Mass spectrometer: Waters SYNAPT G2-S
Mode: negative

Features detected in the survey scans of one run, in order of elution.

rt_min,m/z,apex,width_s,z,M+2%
3.55,339.014,5.0e2,28,-,-
3.55,443.187,4.8e2,80,-,-
3.55,487.116,3.4e2,45,-,-
3.61,383.093,1.5e3,21,-,-
3.61,131.037,1.5e3,17,-,-
3.61,313.035,1.4e3,53,-,-
3.61,179.054,3.4e2,53,-,-
3.69,327.051,4.8e2,28,-,-
3.75,197.117,1.1e3,15,-,-
3.75,271.153,9.7e2,45,-,-
3.75,407.185,8.4e2,35,-,-
3.75,321.093,6.6e2,37,-,-
3.75,394.113,5.3e2,28,-,-
3.75,254.922,3.6e2,52,-,-
3.75,401.158,3.5e2,25,-,-
3.75,368.079,3.3e2,16,-,-
3.75,273.074,3.0e2,28,-,-
3.75,491.112,2.9e2,35,-,-
3.83,395.101,9.8e2,33,-,-
3.83,495.103,9.0e2,23,-,-
3.83,407.129,8.3e2,25,-,-
3.83,397.144,5.4e2,25,-,-
3.83,467.111,5.2e2,48,-,-
3.83,235.096,5.0e2,32,-,-
3.83,401.137,4.6e2,72,-,-
3.83,194.904,3.7e2,153,-,-
3.83,465.130,3.6e2,33,-,-
3.89,377.140,1.5e3,20,-,-
3.89,245.138,1.5e3,25,-,-
3.89,405.170,1.4e3,28,-,-
3.89,323.072,1.1e3,12,-,-
3.89,468.143,9.9e2,28,-,-
3.89,419.089,8.1e2,28,-,-
3.89,267.119,7.2e2,37,-,-
3.89,499.209,6.7e2,15,-,-
3.89,274.882,2.0e2,33,-,-
3.89,497.156,1.9e2,28,-,-
3.94,183.102,1.1e3,25,-,-
3.94,379.095,1.1e3,20,-,-
3.94,217.086,4.9e2,68,-,-
